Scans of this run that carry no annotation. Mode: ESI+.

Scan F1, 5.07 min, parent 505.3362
84.0817(14)
103.0550(12)
129.0566(11)
129.1049(13)
130.9992(14)
140.0697(11)
143.1162(13)
157.0993(10)
159.1240(12)
163.0902(15)
214.1154(12)
217.1600(14)
239.1255(13)
244.1658(12)
248.1454(11)
296.2461(12)
311.1689(11)
342.1881(13)
344.1877(13)
355.2537(12)
359.2970(12)
372.0497(11)
374.9925(14)
427.1846(12)
451.3085(12)
455.2868(11)
503.3275(19)
505.3358(100)

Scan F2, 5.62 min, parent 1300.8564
186.1781(11)
355.2454(7)
365.8173(8)
395.2119(7)
413.4052(9)
426.3168(7)
431.2711(10)
489.2345(30)
670.8607(8)
797.7368(7)
804.8887(7)
817.5767(10)
839.5613(100)
839.6918(10)
840.2282(7)
840.5613(83)
841.5701(22)
842.5676(7)
843.5735(8)
892.5526(20)
895.0409(7)
895.5002(8)
897.5198(53)
898.5281(17)
899.5345(10)
1012.4648(7)
1079.5824(8)
1249.7026(7)

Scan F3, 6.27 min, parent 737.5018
117.0897(12)
139.0878(11)
159.0886(12)
184.0822(13)
187.1806(11)
230.1465(12)
233.1660(12)
237.1593(11)
248.0542(11)
266.1784(11)
290.8983(12)
311.2526(12)
318.3132(11)
345.2094(10)
357.2759(16)
437.1929(15)
464.7124(15)
497.2386(12)
508.1669(11)
509.7365(11)
511.8120(12)
540.3327(10)
591.2728(10)
619.6105(10)
620.4717(11)
657.3127(10)
667.6426(11)
737.5003(100)

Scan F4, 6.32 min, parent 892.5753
107.9695(16)
127.0769(15)
201.1659(12)
219.1623(13)
233.1632(13)
277.1310(14)
328.8546(15)
334.1387(14)
356.2100(16)
357.2801(13)
359.2600(30)
408.1607(15)
433.3156(13)
447.2423(13)
457.2780(13)
468.3668(15)
480.7862(13)
482.2656(33)
483.2083(13)
495.3456(13)
498.1705(14)
498.2637(13)
500.2747(100)
501.2760(40)
502.2867(16)
602.2918(14)
674.9258(13)
778.1039(13)

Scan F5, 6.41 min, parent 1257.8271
147.0811(4)
201.9172(5)
244.0473(5)
266.0292(5)
279.1230(5)
286.1845(6)
399.4005(5)
416.2885(5)
459.8996(6)
466.2261(4)
472.4057(4)
473.2382(100)
474.2461(32)
475.1749(7)
475.2343(22)
476.2465(13)
807.5620(7)
860.5117(5)
865.5305(41)
865.6425(5)
866.5427(17)
867.5300(14)
868.5163(8)
868.6362(5)
893.4644(5)
894.5461(5)
1126.4282(4)
1223.1295(7)

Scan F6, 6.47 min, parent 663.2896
97.0644(10)
99.0822(10)
109.0980(10)
141.0758(9)
149.1350(10)
155.0125(31)
158.8856(11)
170.0939(9)
173.0155(11)
193.1588(9)
211.0354(13)
229.0465(16)
229.0741(11)
229.1584(10)
234.9753(15)
247.0595(17)
252.0462(10)
264.2037(9)
275.9835(10)
309.0120(11)
337.1099(11)
337.2739(100)
337.3301(10)
338.2753(56)
338.8092(11)
340.2798(11)
416.4589(12)
473.1964(10)

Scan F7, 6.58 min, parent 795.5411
94.0697(14)
104.1067(23)
111.0939(16)
155.0030(15)
175.1271(14)
184.0730(21)
197.1352(13)
261.0399(15)
318.0786(16)
337.2778(13)
385.2762(15)
411.1731(13)
455.1857(22)
457.2355(13)
473.1945(31)
474.2199(16)
478.2906(18)
479.2997(24)
498.2134(14)
500.2730(17)
507.7493(14)
510.2967(16)
515.2662(13)
517.2317(20)
521.1611(13)
542.3248(17)
564.9856(15)
795.5407(100)

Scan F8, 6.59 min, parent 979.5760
104.0782(12)
250.1681(12)
272.1653(10)
320.2836(13)
337.2722(17)
361.2720(23)
362.2727(15)
362.3577(11)
441.2241(11)
460.2842(26)
461.2806(17)
466.8174(11)
478.2896(100)
479.2903(23)
484.2835(18)
500.2778(13)
501.5995(11)
502.2921(92)
503.2965(31)
520.3331(27)
523.2515(11)
542.3094(22)
542.3688(12)
543.3175(13)
548.3126(16)
550.0222(11)
590.3215(16)
597.1536(11)

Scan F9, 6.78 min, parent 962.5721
184.1523(3)
223.1765(3)
228.1303(3)
251.9325(4)
260.7962(4)
296.3002(3)
302.9963(4)
308.6766(3)
313.2723(47)
313.3355(4)
314.2767(15)
365.2894(3)
393.2429(7)
393.9217(3)
421.3328(3)
433.2337(4)
436.2805(20)
437.2855(7)
452.9518(3)
454.2925(100)
455.2952(27)
456.3027(6)
458.2129(3)
475.2138(3)
504.3081(6)
505.3021(4)
531.2741(5)
547.2485(3)

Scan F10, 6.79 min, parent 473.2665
120.9680(12)
133.0844(8)
146.0004(13)
149.0233(7)
159.0634(5)
195.0077(7)
234.1473(6)
249.8732(7)
279.2358(7)
283.1224(5)
303.0966(5)
313.2783(17)
314.2739(5)
314.3849(6)
342.1837(5)
366.2437(7)
382.9828(5)
388.2095(5)
405.1176(7)
406.1706(5)
407.7024(5)
408.9717(5)
415.2239(14)
421.2716(5)
433.2336(100)
434.2322(5)
452.2244(5)
467.2481(5)

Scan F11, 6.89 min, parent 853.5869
102.0564(12)
104.1048(11)
130.0452(9)
172.1066(9)
175.1292(9)
201.0906(10)
220.7660(9)
229.1254(10)
271.2062(11)
289.0840(12)
347.7479(11)
419.2426(11)
437.2054(10)
453.7013(11)
459.3502(10)
485.2626(17)
485.3690(10)
485.7720(13)
496.3438(12)
518.3184(16)
524.2813(10)
544.3361(33)
545.3417(28)
617.2873(11)
643.8414(11)
801.2795(12)
806.7243(12)
853.5908(100)

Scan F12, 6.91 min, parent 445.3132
131.0627(13)
132.1116(15)
140.0671(15)
144.0665(10)
151.0688(13)
176.9569(10)
179.0734(16)
192.9520(11)
197.0798(13)
198.9652(12)
199.0297(9)
208.9431(10)
222.1030(11)
226.2220(13)
251.1130(19)
251.1665(12)
259.1266(11)
287.1270(9)
298.0961(10)
323.2299(9)
333.1400(18)
341.9082(12)
351.1777(16)
362.1016(12)
382.0229(19)
388.1315(16)
443.3241(15)
445.3130(100)

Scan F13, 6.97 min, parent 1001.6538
74.0093(4)
104.1078(13)
182.0997(3)
184.0690(9)
184.0955(3)
244.7246(4)
438.2944(4)
439.7855(4)
445.2719(3)
481.3159(4)
482.2579(4)
482.3643(6)
483.3562(4)
491.5805(4)
518.3162(5)
522.3542(100)
522.4169(7)
523.3559(32)
523.4161(4)
523.4921(4)
524.2769(7)
524.3580(10)
526.2897(3)
544.3362(9)
545.3408(9)
546.3527(4)
560.3324(4)
562.2441(3)

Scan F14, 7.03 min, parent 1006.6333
86.1004(7)
104.1065(23)
146.9750(6)
184.0701(6)
293.1298(5)
314.2838(9)
480.3408(6)
487.1876(8)
497.3681(7)
504.3464(10)
507.2545(8)
520.3450(10)
522.3547(100)
523.2327(6)
523.3539(45)
523.4183(9)
524.2469(8)
524.3645(18)
526.3583(6)
529.2445(7)
530.2465(6)
544.3736(7)
545.3371(7)
585.4044(5)
603.2032(6)
607.3504(5)
608.0511(6)
744.1359(6)

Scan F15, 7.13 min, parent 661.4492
104.1050(15)
122.9982(17)
136.0778(13)
139.9167(14)
186.0728(12)
234.0625(16)
236.1290(13)
242.2770(17)
254.1463(13)
268.1672(15)
306.1502(20)
322.2695(12)
337.1979(12)
343.2477(11)
361.1984(13)
361.2550(12)
363.1959(17)
364.2477(14)
383.2091(13)
389.2919(13)
413.1194(13)
415.2514(15)
417.2996(15)
486.1974(13)
493.3417(13)
570.1967(13)
608.3955(15)
661.4481(100)

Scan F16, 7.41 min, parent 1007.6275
68.9613(3)
113.9024(4)
184.0728(4)
310.3099(4)
330.1388(3)
341.3054(16)
342.3060(11)
343.3065(9)
343.3541(3)
421.2701(5)
445.5156(3)
449.2745(3)
464.3123(12)
465.3181(13)
482.3224(100)
482.4095(3)
483.3257(26)
483.4480(4)
484.3269(9)
504.2993(5)
506.3580(3)
508.3067(4)
524.3707(10)
525.3773(4)
526.2867(10)
547.3417(3)
570.2711(4)
946.5724(3)

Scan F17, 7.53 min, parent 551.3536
99.9489(12)
104.1060(21)
125.0037(12)
147.0982(12)
155.1024(15)
163.1511(14)
164.9358(18)
165.1674(14)
184.0727(100)
185.0871(13)
186.0945(14)
252.1633(15)
258.0017(14)
275.1985(14)
291.2412(13)
298.1650(16)
311.2529(13)
316.1891(13)
337.2819(12)
341.3079(23)
355.0367(12)
367.3190(19)
431.2409(13)
444.2583(14)
489.2846(18)
506.3542(18)
521.3092(13)
551.3575(73)

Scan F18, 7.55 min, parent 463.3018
79.0571(10)
81.0705(10)
95.0848(11)
98.9885(14)
107.0501(8)
117.0704(9)
127.0167(8)
140.0718(8)
143.0471(10)
146.1041(7)
147.0836(7)
155.0067(8)
156.0768(7)
187.1153(9)
199.0925(11)
207.1711(9)
248.0260(7)
275.2180(8)
294.3328(8)
337.1612(13)
337.2794(15)
338.2753(9)
359.2664(8)
364.1622(10)
427.3032(9)
445.3270(9)
461.1882(11)
463.2999(100)

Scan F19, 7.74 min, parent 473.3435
133.0317(6)
135.0455(4)
148.0810(6)
167.0717(4)
173.1329(4)
175.1134(5)
176.1487(4)
185.0815(4)
189.0536(4)
195.0951(4)
213.0703(4)
218.1157(4)
223.0490(5)
227.1737(4)
231.0824(3)
245.0889(3)
255.1548(4)
292.9430(4)
307.2187(3)
344.3753(4)
350.2768(4)
360.1448(5)
364.2988(5)
415.1782(4)
415.2835(4)
428.2200(4)
471.2661(4)
473.3471(100)

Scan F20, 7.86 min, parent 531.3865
133.1095(8)
137.0462(9)
164.9258(8)
173.1013(11)
181.0791(8)
206.0878(9)
216.1354(8)
217.1243(10)
229.1130(9)
232.1348(7)
239.0823(10)
239.1161(8)
248.1760(8)
298.2502(9)
321.1100(8)
341.3044(13)
343.3133(8)
354.2160(10)
365.1890(8)
422.1735(9)
433.1864(10)
438.2486(8)
447.2749(8)
472.8029(10)
480.3450(8)
492.8021(9)
522.7159(10)
531.3843(100)

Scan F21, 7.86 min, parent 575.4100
121.1005(7)
155.0724(9)
184.0694(16)
191.0731(8)
193.1257(8)
194.1381(8)
215.1370(8)
224.0503(8)
224.1306(10)
235.8078(9)
247.9600(8)
256.2575(8)
265.2352(8)
297.2434(18)
298.2390(14)
302.1489(9)
321.2338(9)
331.1604(10)
391.2270(10)
401.2616(8)
483.1810(9)
491.3646(10)
501.1642(9)
518.3077(9)
537.0563(10)
573.3599(11)
573.4114(9)
575.4118(100)

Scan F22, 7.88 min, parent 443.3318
102.0123(7)
104.1333(10)
113.0005(8)
119.9703(9)
136.0777(7)
149.0987(7)
151.0737(8)
153.1306(6)
161.1362(7)
177.0885(19)
181.1115(6)
181.1302(11)
182.0839(10)
182.1241(7)
183.0831(7)
184.0661(8)
194.1163(8)
211.0575(9)
226.1364(13)
237.1104(7)
279.1544(14)
320.8435(7)
325.2273(6)
329.1953(7)
330.1787(7)
379.1842(7)
399.2301(18)
443.3325(100)

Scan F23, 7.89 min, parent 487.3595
123.1216(9)
158.9309(10)
165.0915(7)
177.0072(7)
179.0761(8)
181.0473(6)
221.0733(6)
238.9690(10)
239.1073(6)
245.0330(6)
245.1263(6)
246.1295(6)
259.0915(7)
278.1443(6)
281.1794(6)
304.1950(8)
311.1896(6)
311.2597(7)
313.2795(6)
351.2620(8)
362.3249(7)
382.4583(9)
384.2174(7)
409.2295(6)
419.1287(8)
421.7291(7)
441.3008(7)
487.3590(100)

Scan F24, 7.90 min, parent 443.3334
78.8910(9)
90.0892(13)
105.0644(9)
135.1182(10)
141.1018(9)
141.1301(9)
149.0987(12)
150.1296(9)
165.0557(8)
174.9897(9)
175.1133(8)
177.0918(22)
181.1203(11)
181.1446(13)
182.1294(9)
191.1064(11)
208.1319(10)
237.1176(11)
251.1665(8)
268.1181(8)
271.1276(8)
279.1544(9)
282.0700(8)
313.2641(9)
314.2741(10)
325.3275(10)
353.2332(8)
443.3346(100)

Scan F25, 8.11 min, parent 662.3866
151.1102(12)
175.1053(10)
264.2521(10)
277.1437(11)
283.0421(11)
288.1719(11)
291.2271(10)
307.2069(10)
307.2607(13)
309.1447(11)
309.2146(10)
311.2552(21)
325.2125(10)
361.2695(10)
372.0833(10)
372.1830(11)
377.2666(18)
377.3010(12)
377.9384(11)
429.2568(10)
444.2450(11)
490.2311(21)
602.3713(19)
603.3791(12)
658.4033(10)
659.3844(19)
660.3836(13)
662.3853(100)

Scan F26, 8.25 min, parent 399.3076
113.0342(11)
147.1148(13)
149.0573(13)
151.1444(11)
166.1709(12)
172.9916(11)
180.0134(10)
189.1300(10)
199.0687(9)
210.1485(9)
219.2002(17)
229.7515(10)
243.2095(14)
254.2188(12)
264.1681(13)
279.0930(14)
290.2679(9)
296.2983(19)
298.2846(10)
311.3084(16)
321.2420(13)
321.2955(18)
333.1360(14)
365.3084(9)
379.3239(13)
383.2979(12)
397.2343(10)
399.3064(100)

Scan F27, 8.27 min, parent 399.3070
81.0722(14)
91.0558(13)
93.0668(16)
101.0986(13)
109.0356(11)
117.0702(10)
119.0844(13)
121.1047(16)
127.1058(12)
131.0884(10)
137.0531(10)
140.1140(10)
155.1417(12)
159.1135(10)
161.1346(11)
179.8880(11)
183.0343(15)
199.0714(11)
201.1579(14)
218.2094(14)
231.1757(11)
232.1802(12)
257.1333(10)
289.2458(11)
317.3240(11)
396.8657(12)
397.2381(11)
399.3077(100)

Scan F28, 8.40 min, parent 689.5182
86.0931(5)
109.1015(7)
239.2376(6)
240.1280(29)
241.1235(8)
243.0200(5)
313.1258(5)
347.9034(5)
353.2674(45)
354.2689(49)
355.2738(70)
356.2738(18)
357.2327(6)
357.7461(5)
358.2455(9)
358.7513(8)
359.2430(100)
359.7453(30)
360.2419(36)
360.7414(39)
360.8065(5)
361.2430(13)
361.7432(8)
363.2892(7)
461.3289(5)
479.2448(13)
481.2442(7)
591.4999(6)

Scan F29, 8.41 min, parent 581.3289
98.0618(11)
121.0962(12)
149.1010(13)
157.9797(12)
182.0863(13)
184.0677(25)
193.0874(12)
211.0961(100)
212.1000(20)
213.1039(18)
229.0981(15)
240.1101(12)
250.0995(12)
251.1319(12)
253.1315(11)
253.1708(13)
263.1803(13)
267.1391(11)
268.1147(14)
271.1128(40)
287.1840(13)
320.1491(12)
353.2719(11)
405.1936(11)
407.1486(13)
422.9664(12)
498.3737(12)
581.3290(32)

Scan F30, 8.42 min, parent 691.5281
109.1011(21)
113.1378(23)
130.0224(20)
184.0740(21)
222.2324(17)
239.2374(26)
240.1297(57)
241.0176(51)
241.1241(17)
242.1290(20)
264.8567(20)
316.1779(17)
337.2229(19)
359.2465(53)
359.7455(28)
360.2450(50)
361.2731(25)
362.2815(17)
363.2884(56)
391.9982(18)
405.2068(25)
405.2433(17)
407.2165(17)
435.2700(18)
461.2347(23)
479.2495(23)
481.2454(38)
691.5275(100)

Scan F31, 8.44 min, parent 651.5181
119.0922(5)
152.0869(6)
159.1237(6)
221.1855(6)
237.1082(9)
255.1198(5)
259.3025(7)
269.1378(6)
293.1743(6)
319.2364(6)
320.2881(6)
321.1603(5)
321.2398(100)
321.3776(6)
322.2412(24)
323.2495(8)
325.2979(5)
327.1370(6)
343.2289(7)
349.1763(6)
349.2655(6)
351.2440(11)
353.2673(23)
353.3106(9)
369.2974(5)
379.2522(5)
385.2738(6)
519.3452(5)

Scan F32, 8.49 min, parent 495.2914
85.9381(9)
121.0673(15)
127.0677(12)
139.0754(26)
155.0724(11)
161.1384(12)
167.0696(30)
168.0708(15)
170.0420(10)
183.0638(20)
184.0690(9)
185.0786(76)
186.0854(10)
188.0680(9)
191.1405(11)
198.1162(9)
241.1421(15)
303.0135(10)
321.1216(11)
323.1479(15)
364.2946(11)
381.1512(17)
433.2651(13)
435.2685(38)
436.2697(13)
493.2739(25)
493.6984(9)
495.2906(100)

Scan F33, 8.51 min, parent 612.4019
119.0921(11)
138.0628(11)
175.1382(13)
179.1824(12)
186.1214(10)
261.1977(10)
264.1617(12)
279.1935(11)
282.0765(10)
292.0012(10)
306.2020(12)
326.1490(11)
335.2256(10)
344.3087(11)
345.1872(13)
353.2755(16)
359.1870(10)
377.1236(12)
390.2547(13)
437.2300(11)
441.2587(10)
448.3564(11)
463.2821(12)
491.3209(13)
528.3281(10)
609.2187(10)
609.3590(14)
612.4012(100)

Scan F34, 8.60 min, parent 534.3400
121.1052(5)
176.9915(4)
180.0885(4)
182.0089(3)
199.0275(4)
222.1108(9)
228.0347(5)
239.1228(4)
249.1076(4)
278.1744(4)
292.0798(3)
303.1457(4)
335.2111(5)
350.6568(4)
363.1796(5)
375.1965(4)
382.1982(5)
385.2354(4)
422.2142(24)
423.2141(12)
423.2495(6)
475.2860(7)
476.3898(4)
478.2719(4)
493.0638(4)
531.3687(4)
532.2316(4)
534.3392(100)

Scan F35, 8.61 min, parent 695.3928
162.2105(9)
189.0116(9)
219.1329(8)
239.0583(8)
259.0405(9)
269.1904(8)
308.1884(14)
312.1268(11)
333.1512(10)
335.2537(21)
336.2533(12)
337.1021(8)
337.2820(9)
341.1629(9)
366.2939(11)
369.1719(10)
380.2949(8)
396.7836(8)
401.2786(8)
427.7065(9)
428.2658(12)
440.3204(10)
535.3362(9)
573.4292(9)
624.0677(9)
638.4263(9)
685.3097(10)
695.3942(100)

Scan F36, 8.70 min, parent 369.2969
97.0623(6)
109.0999(6)
119.0942(7)
121.1070(8)
123.0773(7)
125.0656(8)
133.0957(6)
147.0207(6)
157.1038(5)
158.1020(5)
166.1605(6)
174.1254(6)
175.1446(7)
181.0843(6)
183.1795(6)
186.9872(6)
213.1066(6)
216.1411(6)
225.0451(8)
268.2642(6)
281.1288(7)
291.3048(6)
324.3234(35)
325.3291(12)
326.3316(8)
326.3711(6)
367.2518(8)
369.2954(100)

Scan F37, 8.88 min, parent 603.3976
223.1443(20)
223.1835(15)
224.1014(13)
273.1249(16)
279.2054(18)
280.1872(12)
301.1838(14)
325.2131(18)
327.1842(12)
361.2140(28)
387.2590(19)
389.1963(18)
409.1454(12)
409.2700(33)
410.2721(23)
431.2407(12)
442.1534(12)
465.3388(12)
473.3489(12)
484.2446(14)
491.2771(27)
521.3977(21)
543.3739(52)
544.3779(18)
544.5474(12)
600.4834(12)
601.3751(17)
603.3999(100)

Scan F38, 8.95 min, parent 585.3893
85.0231(10)
187.1128(9)
189.1277(9)
211.0664(10)
227.1051(14)
232.1305(11)
245.1359(12)
247.2537(10)
278.1413(14)
280.1603(12)
281.1385(10)
283.2638(45)
284.2722(10)
291.1938(9)
301.2244(10)
309.1347(10)
317.1920(10)
335.2019(11)
356.1867(18)
416.1878(11)
421.2582(100)
422.2612(26)
441.3137(10)
471.2623(11)
473.2637(13)
499.4404(10)
583.3761(11)
585.3896(30)

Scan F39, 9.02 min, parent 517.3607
83.0875(11)
83.8703(15)
107.0493(12)
123.0434(16)
149.0598(27)
163.1281(17)
171.1248(10)
177.0886(13)
177.9341(10)
193.0474(11)
194.0830(13)
205.1222(15)
219.1055(14)
219.1736(13)
223.0966(14)
248.0956(11)
248.1301(25)
260.1581(17)
266.1376(26)
297.1154(12)
303.1652(22)
305.1783(11)
404.1960(11)
405.2331(35)
456.3056(16)
461.3591(10)
515.3917(49)
517.3586(100)

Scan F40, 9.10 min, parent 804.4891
139.1468(14)
154.0919(12)
184.0753(12)
194.1195(11)
195.2067(16)
255.0826(14)
276.1661(11)
291.1570(11)
301.2076(14)
304.1403(13)
323.2272(12)
342.1849(12)
381.3365(11)
413.0112(11)
427.2551(12)
434.3268(12)
456.2890(12)
459.3898(12)
505.2999(12)
632.3265(20)
684.4615(15)
744.4575(16)
745.4667(16)
746.4562(12)
801.4708(11)
802.4857(20)
802.5046(28)
804.4890(100)

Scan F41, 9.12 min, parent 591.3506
113.1338(15)
161.1060(15)
179.1188(15)
189.1318(15)
201.0852(14)
208.1367(17)
221.0942(15)
235.1328(57)
235.1770(13)
241.1127(15)
242.1170(14)
257.0798(18)
260.1615(13)
263.1319(35)
281.1456(32)
281.1863(18)
286.1427(23)
322.1665(22)
331.2021(21)
350.1656(14)
363.2642(15)
438.2664(16)
494.6010(15)
531.3240(32)
543.4385(15)
563.6086(14)
589.4830(31)
591.3456(100)

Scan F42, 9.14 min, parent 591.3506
77.0080(15)
136.1197(14)
175.1115(11)
193.0793(11)
207.0645(12)
211.0954(11)
233.2514(11)
235.1344(56)
236.1352(29)
237.1352(12)
249.1391(12)
263.1275(29)
281.1374(31)
282.1567(12)
286.1459(14)
299.1491(19)
310.3000(12)
322.1611(36)
343.2100(11)
350.1608(20)
355.2741(14)
359.1841(12)
475.2627(14)
479.2376(14)
531.3311(21)
532.3351(14)
533.3334(11)
591.3533(100)

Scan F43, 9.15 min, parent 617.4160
131.0847(15)
171.0670(16)
209.0814(16)
223.1771(14)
223.8398(14)
229.0867(14)
251.1350(14)
267.1224(20)
272.1339(15)
293.1728(17)
294.1399(21)
306.1853(15)
308.2724(15)
338.1407(15)
365.2334(16)
381.3128(16)
418.2572(15)
425.2641(17)
429.3143(16)
442.2900(20)
446.2435(22)
469.3485(14)
477.3842(14)
505.2900(20)
506.2846(29)
558.4000(30)
614.4236(16)
617.4137(100)

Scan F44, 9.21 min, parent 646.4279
123.0950(8)
235.0797(9)
251.1285(9)
267.1229(11)
269.1084(8)
276.1585(14)
279.2072(8)
283.1143(12)
298.2435(8)
301.1376(8)
305.2496(10)
350.1315(8)
360.2131(8)
367.1909(9)
378.2051(9)
431.1742(9)
461.3458(8)
515.3812(8)
517.3085(8)
533.3172(14)
535.2512(19)
535.3026(8)
547.2485(8)
565.1612(10)
586.4108(10)
587.3458(10)
644.4050(14)
646.4271(100)

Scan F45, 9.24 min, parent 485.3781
119.9570(8)
140.0686(9)
143.0825(8)
149.0038(7)
157.0839(11)
187.7845(10)
203.0598(7)
213.1009(7)
231.1001(12)
267.0187(10)
267.0999(9)
271.1108(10)
317.2886(8)
329.2649(10)
335.3307(7)
343.2248(8)
358.9757(8)
415.2342(8)
426.1814(7)
439.2978(8)
471.3214(9)
482.3554(8)
482.4078(9)
482.7528(10)
483.2508(8)
483.3338(8)
483.3845(7)
485.3802(100)

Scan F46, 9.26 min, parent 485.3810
109.1002(9)
130.0498(7)
142.0859(8)
144.9603(8)
177.0892(10)
183.0428(7)
195.1035(8)
206.0683(7)
217.0925(7)
223.1471(10)
223.1976(15)
224.9711(8)
239.1319(8)
255.1201(11)
274.9643(9)
280.0806(8)
290.1870(7)
337.2855(8)
344.2501(9)
351.2599(8)
355.1826(7)
359.2515(8)
365.1760(7)
381.2989(7)
482.8980(11)
483.1863(8)
483.3837(8)
485.3830(100)

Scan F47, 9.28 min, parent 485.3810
52.9877(10)
70.0552(5)
94.0739(8)
96.0508(8)
101.0570(5)
124.0854(5)
133.0686(6)
140.0979(5)
155.0159(6)
166.9820(5)
185.8805(5)
186.8846(7)
187.1347(8)
194.1359(6)
203.0689(6)
225.0787(5)
263.1423(8)
283.1030(5)
288.9999(6)
297.1295(6)
341.3062(6)
380.3042(5)
427.2011(6)
432.4185(5)
458.3587(5)
459.3892(6)
483.3223(6)
485.3812(100)

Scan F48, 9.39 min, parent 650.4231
111.1151(15)
162.0458(19)
182.0758(17)
284.1516(17)
294.2135(16)
304.1529(21)
313.9061(17)
365.2784(16)
395.2247(19)
396.2744(26)
438.2871(16)
456.2906(29)
478.2768(21)
497.4828(17)
508.4009(20)
538.2902(22)
568.4229(97)
569.4248(44)
570.3577(16)
590.3987(93)
591.4089(21)
591.4858(18)
592.4036(20)
603.3945(16)
604.2689(17)
632.6277(19)
647.4316(21)
650.4246(100)

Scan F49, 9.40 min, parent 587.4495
101.0648(16)
113.0618(14)
115.0830(13)
117.0907(12)
139.0503(11)
173.0964(12)
184.8842(11)
193.0631(13)
217.9338(13)
222.0467(11)
235.1372(14)
238.1055(19)
257.2007(11)
262.9840(14)
319.1722(13)
353.2334(11)
381.2230(16)
397.2268(12)
397.9244(12)
398.0117(14)
401.2583(11)
438.3076(13)
445.2265(13)
479.2709(16)
504.3520(14)
530.4304(14)
585.4293(12)
587.4489(100)

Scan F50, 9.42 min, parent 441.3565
73.0109(5)
103.0371(5)
106.8840(5)
109.1005(7)
111.0778(8)
121.1056(7)
125.0285(7)
134.0798(7)
135.1183(7)
152.1071(6)
157.0947(6)
167.0338(13)
172.0837(6)
185.0119(5)
213.1775(5)
223.0617(6)
233.1912(8)
314.2737(5)
327.9262(6)
328.1899(7)
329.1982(6)
332.7350(9)
353.1749(5)
380.4214(5)
385.1779(8)
399.2434(10)
438.3882(5)
441.3549(100)

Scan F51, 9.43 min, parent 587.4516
87.0422(12)
95.0852(15)
134.1074(11)
147.0842(12)
154.0863(14)
176.0702(11)
184.8922(14)
204.1104(11)
213.1078(16)
220.1027(13)
239.0805(11)
239.1235(12)
242.8481(12)
273.1815(13)
277.2079(10)
279.1939(10)
284.1716(11)
287.1786(10)
290.0796(15)
299.1577(14)
363.2969(12)
375.2668(12)
379.1662(12)
389.2067(12)
439.3169(13)
442.3470(11)
478.2481(12)
587.4496(100)

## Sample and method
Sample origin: Mus musculus
Acquired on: maXis
This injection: sex: female; extract: ethanol-water (9:1); health: healthy; method: extraction ethanol-water (9:1); C18 positive ESI; genotype: specific pathogen free
Title: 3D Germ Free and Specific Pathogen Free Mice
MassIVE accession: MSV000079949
